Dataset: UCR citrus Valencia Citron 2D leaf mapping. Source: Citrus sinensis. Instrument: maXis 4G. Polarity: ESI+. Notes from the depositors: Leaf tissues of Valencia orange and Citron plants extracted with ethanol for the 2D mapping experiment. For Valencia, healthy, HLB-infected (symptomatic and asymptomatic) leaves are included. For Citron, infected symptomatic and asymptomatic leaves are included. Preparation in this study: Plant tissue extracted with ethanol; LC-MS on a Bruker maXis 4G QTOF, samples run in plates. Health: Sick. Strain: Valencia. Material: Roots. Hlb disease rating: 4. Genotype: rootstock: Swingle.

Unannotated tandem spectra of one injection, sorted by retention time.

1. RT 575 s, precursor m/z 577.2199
No.	mass	Rel. Int.
1	158.081	7
2	173.095	7
3	250.167	6
4	265.086	22
5	283.086	8
6	335.123	27
7	349.140	13
8	353.244	6
9	381.184	7
10	382.203	9
11	438.032	6
12	533.320	6
13	575.324	7
14	577.216	100

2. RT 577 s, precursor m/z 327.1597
No.	mass	Rel. Int.
1	102.911	10
2	155.085	14
3	187.039	13
4	213.055	9
5	239.069	26
6	255.074	13
7	257.086	14
8	259.095	12
9	271.096	21
10	285.116	45
11	286.111	11
12	297.114	17
13	325.269	33
14	327.157	100

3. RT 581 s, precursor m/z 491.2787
No.	mass	Rel. Int.
1	161.133	5
2	162.136	4
3	203.071	5
4	215.037	5
5	215.113	5
6	243.063	8
7	257.082	21
8	259.097	8
9	270.949	5
10	313.145	100
11	314.147	22
12	336.839	6
13	394.228	6
14	443.212	4

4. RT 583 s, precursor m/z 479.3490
No.	mass	Rel. Int.
1	123.045	2
2	140.955	2
3	177.090	2
4	250.159	2
5	269.073	4
6	274.147	2
7	297.080	2
8	310.151	2
9	325.153	2
10	379.300	3
11	407.298	3
12	419.216	2
13	444.396	2
14	479.351	100

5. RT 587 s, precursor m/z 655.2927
No.	mass	Rel. Int.
1	181.968	6
2	205.049	7
3	206.055	5
4	217.048	10
5	233.081	100
6	234.085	21
7	240.736	5
8	275.092	96
9	276.094	6
10	279.904	5
11	283.137	6
12	325.146	6
13	381.200	33
14	382.212	8

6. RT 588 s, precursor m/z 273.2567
No.	mass	Rel. Int.
1	121.101	12
2	123.118	12
3	135.116	16
4	149.133	28
5	163.150	12
6	175.145	25
7	176.154	18
8	177.170	25
9	184.035	14
10	203.182	19
11	218.202	14
12	244.970	12
13	258.110	11
14	273.256	100

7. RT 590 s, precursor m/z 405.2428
No.	mass	Rel. Int.
1	147.118	9
2	159.120	13
3	187.038	11
4	189.058	34
5	215.067	9
6	229.089	9
7	230.091	11
8	243.103	15
9	255.105	22
10	309.139	12
11	365.283	28
12	374.134	11
13	403.191	100
14	405.244	43

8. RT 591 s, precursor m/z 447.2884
No.	mass	Rel. Int.
1	158.972	11
2	308.889	10
3	309.218	13
4	314.914	12
5	318.931	15
6	338.103	11
7	354.048	10
8	373.224	12
9	403.172	14
10	404.121	13
11	404.190	70
12	415.335	14
13	429.083	13
14	447.285	100

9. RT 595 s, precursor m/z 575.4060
No.	mass	Rel. Int.
1	86.096	100
2	120.079	13
3	183.149	18
4	199.181	22
5	211.148	26
6	227.176	45
7	250.159	22
8	324.230	13
9	340.257	10
10	437.309	14
11	462.829	9
12	518.866	38
13	519.367	29
14	575.411	14

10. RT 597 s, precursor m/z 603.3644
No.	mass	Rel. Int.
1	86.095	15
2	120.080	10
3	214.041	5
4	310.100	11
5	338.099	12
6	419.743	10
7	420.737	6
8	428.283	7
9	465.217	6
10	476.279	8
11	481.270	14
12	482.275	7
13	589.355	10
14	603.365	100

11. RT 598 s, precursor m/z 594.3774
No.	mass	Rel. Int.
1	86.096	3
2	203.068	3
3	337.101	3
4	380.756	4
5	410.748	3
6	415.746	4
7	416.251	3
8	424.259	5
9	467.296	9
10	506.823	3
11	523.844	4
12	585.867	4
13	586.873	3
14	594.383	100

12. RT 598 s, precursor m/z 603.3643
No.	mass	Rel. Int.
1	86.096	10
2	120.081	8
3	257.132	5
4	310.099	5
5	338.102	6
6	374.679	5
7	474.787	6
8	476.785	6
9	556.846	7
10	561.757	5
11	589.373	5
12	601.363	8
13	601.853	12
14	603.365	100

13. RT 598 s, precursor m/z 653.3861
No.	mass	Rel. Int.
1	147.120	3
2	227.089	5
3	241.215	6
4	267.116	3
5	393.091	4
6	409.254	7
7	413.175	11
8	453.212	4
9	581.246	4
10	582.252	4
11	637.299	18
12	638.304	4
13	651.294	5
14	653.387	100

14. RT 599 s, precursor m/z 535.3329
No.	mass	Rel. Int.
1	181.090	5
2	182.096	2
3	183.105	2
4	184.113	2
5	196.112	17
6	197.117	2
7	250.161	4
8	252.122	2
9	252.175	100
10	253.178	20
11	254.182	2
12	447.280	2
13	477.334	2
14	535.334	8

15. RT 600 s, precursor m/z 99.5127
No.	mass	Rel. Int.
1	83.087	20
2	88.004	47
3	88.068	21
4	97.010	100
5	98.008	24

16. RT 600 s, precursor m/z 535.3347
No.	mass	Rel. Int.
1	180.083	5
2	182.100	4
3	196.112	20
4	235.138	8
5	236.136	4
6	250.160	15
7	252.175	100
8	253.178	27
9	445.249	5
10	463.280	6
11	477.340	4
12	517.325	5
13	533.318	5
14	535.332	5

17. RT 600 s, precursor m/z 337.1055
No.	mass	Rel. Int.
1	87.046	5
2	150.137	6
3	185.012	8
4	191.078	6
5	209.090	6
6	220.878	6
7	241.203	5
8	251.143	6
9	261.072	6
10	282.888	8
11	288.858	5
12	300.191	5
13	335.182	11
14	337.104	100

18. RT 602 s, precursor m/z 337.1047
No.	mass	Rel. Int.
1	139.987	9
2	144.084	8
3	162.908	10
4	213.862	10
5	234.900	8
6	241.222	25
7	250.157	10
8	261.066	17
9	277.844	9
10	279.082	11
11	290.171	9
12	331.215	10
13	335.178	37
14	337.101	100

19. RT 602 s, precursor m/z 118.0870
No.	mass	Rel. Int.
1	94.937	12
2	118.086	100

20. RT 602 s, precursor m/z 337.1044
No.	mass	Rel. Int.
1	101.060	6
2	139.988	5
3	149.026	6
4	161.132	9
5	172.996	6
6	186.077	9
7	213.050	7
8	241.221	8
9	261.058	6
10	313.202	9
11	313.692	6
12	331.210	17
13	334.089	6
14	337.106	100

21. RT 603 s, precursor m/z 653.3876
No.	mass	Rel. Int.
1	227.091	2
2	241.218	5
3	242.219	3
4	267.120	2
5	372.208	1
6	409.256	4
7	413.179	13
8	414.180	3
9	427.302	1
10	449.284	3
11	453.205	2
12	650.429	1
13	651.304	1
14	653.387	100

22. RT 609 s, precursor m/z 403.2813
No.	mass	Rel. Int.
1	80.947	2
2	81.071	3
3	90.978	3
4	195.121	3
5	212.102	3
6	253.775	3
7	258.093	3
8	296.002	2
9	345.020	3
10	362.209	2
11	375.658	2
12	395.859	2
13	401.435	3
14	403.281	100

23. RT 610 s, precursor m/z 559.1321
No.	mass	Rel. Int.
1	223.066	20
2	224.066	7
3	225.043	10
4	226.047	7
5	227.045	4
6	287.006	6
7	299.065	8
8	301.062	6
9	355.073	7
10	357.070	14
11	371.105	8
12	373.099	23
13	374.105	6
14	559.131	100

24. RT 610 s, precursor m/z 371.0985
No.	mass	Rel. Int.
1	91.057	32
2	167.052	20
3	231.081	17
4	268.976	46
5	269.976	22
6	285.009	70
7	286.013	23
8	287.009	24
9	299.037	21
10	338.105	14
11	355.067	100
12	356.071	37
13	357.058	39
14	371.101	52

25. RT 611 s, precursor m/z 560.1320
No.	mass	Rel. Int.
1	223.064	5
2	224.064	3
3	225.044	5
4	225.065	7
5	226.045	5
6	227.045	4
7	300.060	4
8	301.058	3
9	356.074	3
10	372.101	6
11	373.094	8
12	374.096	7
13	375.101	4
14	560.133	100

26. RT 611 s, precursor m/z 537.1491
No.	mass	Rel. Int.
1	223.063	58
2	224.064	21
3	225.044	55
4	227.041	13
5	252.176	13
6	266.999	23
7	281.053	20
8	285.010	52
9	286.010	13
10	299.061	59
11	355.069	74
12	356.069	33
13	371.102	100
14	372.098	36

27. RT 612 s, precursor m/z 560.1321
No.	mass	Rel. Int.
1	223.064	4
2	224.066	2
3	225.059	5
4	227.039	5
5	228.042	3
6	300.062	7
7	301.060	6
8	356.072	3
9	358.068	3
10	372.105	5
11	373.096	5
12	374.099	9
13	375.102	6
14	560.132	100

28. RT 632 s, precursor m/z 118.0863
No.	mass	Rel. Int.
1	103.954	5
2	118.087	100

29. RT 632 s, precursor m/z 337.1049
No.	mass	Rel. Int.
1	132.982	7
2	174.992	13
3	214.055	8
4	247.895	11
5	250.078	6
6	289.873	6
7	290.125	5
8	308.895	8
9	310.846	6
10	324.187	4
11	326.917	9
12	337.102	100

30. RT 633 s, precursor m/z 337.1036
No.	mass	Rel. Int.
1	138.051	9
2	189.001	4
3	193.087	7
4	227.004	9
5	232.880	4
6	256.812	5
7	292.044	8
8	292.848	11
9	335.063	7
10	337.105	100

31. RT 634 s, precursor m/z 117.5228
No.	mass	Rel. Int.
1	75.053	38
2	76.933	22
3	94.948	100
4	113.024	60

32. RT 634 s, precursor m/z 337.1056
No.	mass	Rel. Int.
1	134.980	7
2	161.132	9
3	171.040	7
4	199.148	8
5	203.877	7
6	225.081	9
7	242.071	7
8	248.884	7
9	277.252	7
10	290.313	9
11	290.850	5
12	319.306	10
13	335.226	10
14	337.106	100

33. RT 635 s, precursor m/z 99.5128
No.	mass	Rel. Int.
1	88.004	23
2	97.010	100
3	97.031	30
4	98.008	27

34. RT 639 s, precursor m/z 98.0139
No.	mass	Rel. Int.
1	86.507	100
2	88.007	32

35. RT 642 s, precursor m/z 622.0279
No.	mass	Rel. Int.
1	81.033	8
2	289.944	8
3	335.180	8
4	366.726	7
5	413.979	7
6	428.659	8
7	455.990	14
8	461.871	8
9	477.989	8
10	561.797	9
11	574.361	8
12	600.319	8
13	619.370	8
14	622.028	100

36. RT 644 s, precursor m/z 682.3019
No.	mass	Rel. Int.
1	301.085	3
2	302.103	15
3	303.106	6
4	312.087	3
5	313.116	3
6	325.148	3
7	353.283	3
8	354.136	6
9	365.178	3
10	368.144	3
11	381.208	3
12	613.237	5
13	661.716	3
14	682.301	100

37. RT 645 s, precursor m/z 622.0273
No.	mass	Rel. Int.
1	133.074	8
2	146.082	10
3	183.981	8
4	245.939	8
5	274.044	8
6	382.840	8
7	401.973	11
8	409.766	8
9	413.985	15
10	475.995	16
11	581.322	8
12	606.493	10
13	620.392	15
14	622.030	100

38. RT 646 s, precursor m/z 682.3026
No.	mass	Rel. Int.
1	105.070	11
2	177.063	14
3	186.039	10
4	267.063	11
5	300.086	13
6	302.101	34
7	311.853	17
8	313.140	11
9	328.111	10
10	337.112	15
11	381.202	11
12	515.741	12
13	518.865	10
14	682.301	100

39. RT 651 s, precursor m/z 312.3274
No.	mass	Rel. Int.
1	88.067	5
2	118.967	6
3	149.062	10
4	171.083	6
5	187.122	5
6	228.091	6
7	253.042	5
8	254.060	4
9	270.284	5
10	280.167	7
11	308.053	6
12	308.854	6
13	310.329	7
14	312.324	100

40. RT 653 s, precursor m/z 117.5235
No.	mass	Rel. Int.
1	98.966	100
2	102.956	78
3	110.953	56

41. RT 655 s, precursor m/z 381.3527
No.	mass	Rel. Int.
1	81.068	17
2	83.079	11
3	94.078	10
4	107.901	9
5	131.083	12
6	146.104	19
7	157.103	11
8	189.167	12
9	213.063	10
10	215.200	10
11	232.930	11
12	313.146	16
13	362.282	9
14	381.347	100

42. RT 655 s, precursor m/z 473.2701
No.	mass	Rel. Int.
1	163.175	4
2	201.053	4
3	215.073	4
4	229.052	8
5	243.094	5
6	257.078	13
7	259.101	18
8	269.081	4
9	271.102	8
10	313.144	100
11	314.146	16
12	417.205	14
13	418.204	5
14	473.267	38

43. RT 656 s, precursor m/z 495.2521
No.	mass	Rel. Int.
1	110.024	8
2	192.947	11
3	225.063	6
4	226.253	6
5	268.054	6
6	335.122	32
7	345.301	9
8	370.782	8
9	415.842	6
10	452.858	6
11	459.455	6
12	470.205	6
13	493.354	9
14	495.253	100

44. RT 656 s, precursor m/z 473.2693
No.	mass	Rel. Int.
1	164.085	8
2	203.035	8
3	215.031	7
4	217.051	10
5	253.019	6
6	257.078	13
7	259.098	17
8	313.146	100
9	314.147	31
10	409.791	7
11	417.218	11
12	418.213	9
13	431.222	9
14	473.266	38

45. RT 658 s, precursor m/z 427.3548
No.	mass	Rel. Int.
1	81.070	6
2	109.097	5
3	119.089	6
4	120.973	6
5	123.115	5
6	175.114	7
7	176.113	5
8	219.215	5
9	271.199	7
10	293.234	5
11	376.943	6
12	409.349	5
13	425.381	13
14	427.360	100

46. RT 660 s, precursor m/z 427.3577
No.	mass	Rel. Int.
1	137.130	13
2	162.906	12
3	163.099	12
4	189.129	13
5	192.182	14
6	215.880	12
7	268.179	12
8	313.797	12
9	326.797	13
10	381.812	13
11	413.130	12
12	421.005	14
13	425.388	13
14	427.354	100

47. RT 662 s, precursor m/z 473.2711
No.	mass	Rel. Int.
1	149.119	9
2	215.034	12
3	256.066	7
4	257.081	16
5	259.078	7
6	271.095	12
7	313.143	100
8	314.153	17
9	315.162	8
10	363.150	10
11	407.072	7
12	417.208	17
13	471.253	15
14	473.269	45

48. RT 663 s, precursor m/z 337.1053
No.	mass	Rel. Int.
1	95.087	3
2	138.907	3
3	153.129	5
4	170.011	4
5	185.049	3
6	219.053	4
7	221.139	4
8	229.103	4
9	235.052	4
10	281.076	3
11	291.199	3
12	318.972	3
13	324.048	4
14	337.107	100

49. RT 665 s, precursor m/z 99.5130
No.	mass	Rel. Int.
1	79.000	19
2	88.006	100
3	89.003	11
4	95.953	10
5	97.009	55
6	98.006	19

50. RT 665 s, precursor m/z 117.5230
No.	mass	Rel. Int.
1	76.914	100
2	115.964	60

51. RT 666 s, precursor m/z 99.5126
No.	mass	Rel. Int.
1	82.063	8
2	88.004	12
3	97.009	100
4	98.005	9

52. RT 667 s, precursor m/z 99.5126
No.	mass	Rel. Int.
1	89.002	32
2	92.949	25
3	97.009	100
4	98.006	12

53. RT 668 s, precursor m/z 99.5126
No.	mass	Rel. Int.
1	88.005	29
2	91.007	16
3	97.010	100
4	98.006	20

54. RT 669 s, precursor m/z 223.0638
No.	mass	Rel. Int.
1	112.969	9
2	155.977	16
3	163.097	7
4	182.955	7
5	192.003	6
6	195.123	6
7	200.975	23
8	201.973	7
9	207.030	21
10	209.016	19
11	210.019	5
12	213.005	7
13	214.985	6
14	223.064	100

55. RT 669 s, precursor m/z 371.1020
No.	mass	Rel. Int.
1	91.056	17
2	161.129	17
3	240.944	18
4	255.019	16
5	268.989	24
6	285.010	52
7	286.996	18
8	299.067	36
9	303.019	16
10	337.708	21
11	355.074	100
12	356.077	30
13	357.070	69
14	371.106	56

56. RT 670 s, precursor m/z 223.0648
No.	mass	Rel. Int.
1	84.938	31
2	85.943	35
3	147.105	47
4	156.987	59
5	190.027	47
6	191.003	51
7	200.971	100
8	209.010	49
9	213.032	33
10	213.055	41

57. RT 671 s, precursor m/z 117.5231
No.	mass	Rel. Int.
1	74.937	79
2	76.933	67
3	93.035	56
4	93.960	54
5	94.943	100

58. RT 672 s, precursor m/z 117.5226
No.	mass	Rel. Int.
1	75.053	100
2	76.931	70
3	94.945	70
4	108.962	70

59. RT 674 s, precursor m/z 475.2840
No.	mass	Rel. Int.
1	203.036	5
2	217.053	6
3	243.098	4
4	245.080	4
5	255.065	5
6	257.079	6
7	259.096	6
8	271.098	6
9	297.110	5
10	313.144	54
11	314.145	9
12	419.219	8
13	420.229	5
14	475.285	100

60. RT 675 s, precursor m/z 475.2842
No.	mass	Rel. Int.
1	203.035	7
2	215.071	3
3	229.057	3
4	257.080	5
5	258.090	3
6	259.098	10
7	260.102	3
8	271.098	13
9	297.119	7
10	311.122	3
11	313.145	61
12	314.149	7
13	419.222	11
14	475.285	100

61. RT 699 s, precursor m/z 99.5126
No.	mass	Rel. Int.
1	88.005	100
2	92.950	25
3	97.009	88
4	98.009	30

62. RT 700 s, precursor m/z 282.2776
No.	mass	Rel. Int.
1	97.102	5
2	114.091	4
3	153.165	4
4	177.123	4
5	233.907	6
6	240.274	5
7	243.883	5
8	258.900	13
9	259.897	4
10	261.894	40
11	265.251	7
12	277.909	8
13	279.903	25
14	282.280	100

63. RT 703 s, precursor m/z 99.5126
No.	mass	Rel. Int.
1	88.007	22
2	89.001	12
3	97.010	100
4	99.511	99

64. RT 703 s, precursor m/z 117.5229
No.	mass	Rel. Int.
1	94.944	100

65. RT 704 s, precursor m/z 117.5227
No.	mass	Rel. Int.
1	75.936	41
2	76.932	85
3	94.943	100
4	104.937	79

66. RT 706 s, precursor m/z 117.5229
No.	mass	Rel. Int.
1	76.923	59
2	76.937	53
3	94.944	85
4	104.016	100
5	104.939	68

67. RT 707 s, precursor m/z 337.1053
No.	mass	Rel. Int.
1	95.085	6
2	105.034	7
3	119.957	5
4	122.023	7
5	164.909	6
6	171.038	3
7	177.161	7
8	200.220	7
9	284.940	9
10	294.940	5
11	308.868	5
12	331.855	5
13	335.231	3
14	337.103	100

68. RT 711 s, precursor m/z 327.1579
No.	mass	Rel. Int.
1	225.091	16
2	227.069	23
3	228.898	18
4	239.072	36
5	241.049	16
6	255.063	22
7	261.897	57
8	271.098	25
9	279.906	30
10	282.904	17
11	285.112	42
12	297.112	16
13	308.913	19
14	327.157	100

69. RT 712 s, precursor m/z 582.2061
No.	mass	Rel. Int.
1	167.054	25
2	223.061	32
3	225.043	35
4	226.044	14
5	251.104	17
6	281.052	24
7	297.080	15
8	299.062	100
9	300.066	21
10	301.064	14
11	344.980	16
12	355.075	29
13	371.100	30
14	519.140	51

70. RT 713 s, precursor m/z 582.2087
No.	mass	Rel. Int.
1	167.054	38
2	223.064	60
3	225.042	26
4	267.007	25
5	299.059	100
6	301.058	29
7	344.978	23
8	355.065	27
9	371.102	73
10	373.094	26
11	503.109	37
12	504.109	25
13	519.140	94
14	520.141	64

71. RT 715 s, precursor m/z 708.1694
No.	mass	Rel. Int.
1	223.063	7
2	225.044	9
3	227.043	6
4	285.013	8
5	299.063	13
6	301.060	7
7	356.071	9
8	357.069	12
9	358.071	7
10	371.100	9
11	372.104	6
12	373.098	8
13	447.117	6
14	708.171	100

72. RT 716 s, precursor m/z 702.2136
No.	mass	Rel. Int.
1	223.064	47
2	225.044	32
3	285.011	30
4	297.083	26
5	299.064	56
6	355.069	67
7	356.070	25
8	359.030	37
9	371.101	100
10	372.104	30
11	373.101	19
12	429.086	24
13	445.120	49
14	446.117	21

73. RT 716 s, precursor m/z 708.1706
No.	mass	Rel. Int.
1	223.067	11
2	224.058	6
3	285.010	5
4	299.065	7
5	300.067	5
6	301.057	8
7	357.070	8
8	371.100	5
9	372.100	9
10	373.102	9
11	374.102	7
12	445.132	5
13	447.122	6
14	708.169	100

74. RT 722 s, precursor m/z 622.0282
No.	mass	Rel. Int.
1	109.108	9
2	119.084	6
3	243.941	6
4	268.886	9
5	290.927	7
6	352.966	7
7	355.787	6
8	381.179	6
9	438.467	6
10	453.063	6
11	515.317	8
12	555.638	7
13	619.360	10
14	622.029	100

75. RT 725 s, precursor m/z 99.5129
No.	mass	Rel. Int.
1	87.998	48
2	91.001	28
3	97.010	100
4	98.004	26

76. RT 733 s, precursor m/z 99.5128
No.	mass	Rel. Int.
1	88.005	52
2	97.010	100

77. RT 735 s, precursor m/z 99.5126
No.	mass	Rel. Int.
1	80.939	11
2	88.004	53
3	97.011	100

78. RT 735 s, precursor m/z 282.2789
No.	mass	Rel. Int.
1	109.102	10
2	139.988	10
3	159.060	10
4	192.870	13
5	193.157	16
6	225.915	10
7	228.860	13
8	239.265	12
9	243.899	14
10	254.894	10
11	258.905	36
12	261.895	19
13	279.909	42
14	282.277	100

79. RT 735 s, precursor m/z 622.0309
No.	mass	Rel. Int.
1	212.910	18
2	261.219	10
3	284.822	11
4	290.919	12
5	292.925	12
6	308.951	11
7	309.951	9
8	475.994	10
9	540.009	11
10	574.472	9
11	618.523	15
12	619.116	30
13	619.377	24
14	622.032	100

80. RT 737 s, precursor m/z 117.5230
No.	mass	Rel. Int.
1	74.936	74
2	92.951	59
3	93.957	74
4	100.039	100
5	104.939	78
6	108.950	81

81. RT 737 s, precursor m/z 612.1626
No.	mass	Rel. Int.
1	207.033	13
2	223.061	58
3	225.043	54
4	281.052	14
5	285.010	24
6	297.084	54
7	298.083	17
8	299.064	100
9	300.062	30
10	301.060	14
11	355.068	50
12	356.072	20
13	371.100	24
14	612.162	26

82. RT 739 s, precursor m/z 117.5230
No.	mass	Rel. Int.
1	75.932	35
2	94.942	100

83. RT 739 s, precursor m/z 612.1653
No.	mass	Rel. Int.
1	223.063	100
2	225.046	84
3	281.051	30
4	283.031	20
5	297.084	92
6	298.082	24
7	299.062	96
8	300.062	33
9	301.060	19
10	355.068	70
11	356.074	29
12	371.100	41
13	373.080	29
14	595.135	19

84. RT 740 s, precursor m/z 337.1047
No.	mass	Rel. Int.
1	97.069	9
2	146.882	6
3	180.916	7
4	182.160	6
5	190.906	6
6	192.872	6
7	193.083	8
8	234.095	6
9	274.989	8
10	311.891	7
11	314.030	6
12	318.887	11
13	324.912	6
14	337.107	100

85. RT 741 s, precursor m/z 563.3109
No.	mass	Rel. Int.
1	101.071	4
2	168.007	5
3	226.945	4
4	242.848	4
5	251.912	4
6	269.079	4
7	282.279	5
8	361.144	4
9	403.186	67
10	404.132	4
11	404.193	20
12	407.110	4
13	448.838	5
14	563.316	100

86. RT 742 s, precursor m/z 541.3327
No.	mass	Rel. Int.
1	285.107	4
2	297.152	4
3	323.163	6
4	325.146	14
5	339.160	10
6	340.163	6
7	353.212	6
8	381.208	100
9	382.211	22
10	383.216	3
11	446.718	4
12	489.006	3
13	538.311	3
14	541.331	73

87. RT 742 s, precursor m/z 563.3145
No.	mass	Rel. Int.
1	138.995	4
2	226.947	4
3	291.797	5
4	301.868	4
5	337.104	3
6	403.142	5
7	403.183	39
8	404.189	20
9	405.175	4
10	405.201	8
11	414.777	4
12	465.683	4
13	537.678	4
14	563.312	100

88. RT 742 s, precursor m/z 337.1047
No.	mass	Rel. Int.
1	130.970	6
2	165.154	9
3	182.876	9
4	206.042	12
5	217.199	10
6	219.103	7
7	250.874	10
8	271.895	7
9	288.876	6
10	324.751	8
11	328.039	9
12	335.232	6
13	335.317	7
14	337.107	100

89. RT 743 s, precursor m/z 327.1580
No.	mass	Rel. Int.
1	116.971	22
2	210.882	17
3	233.901	28
4	238.878	22
5	239.070	20
6	241.054	21
7	259.100	21
8	261.895	51
9	263.893	17
10	271.098	30
11	279.903	50
12	280.909	16
13	297.109	18
14	327.156	100

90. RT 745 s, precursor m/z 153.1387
No.	mass	Rel. Int.
1	113.070	10
2	124.085	7
3	135.055	8
4	138.067	11
5	153.142	100

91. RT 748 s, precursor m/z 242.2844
No.	mass	Rel. Int.
1	85.102	10
2	115.966	8
3	153.070	7
4	184.884	7
5	199.225	6
6	199.889	5
7	201.119	8
8	210.886	8
9	213.896	9
10	228.898	4
11	238.877	9
12	242.283	100
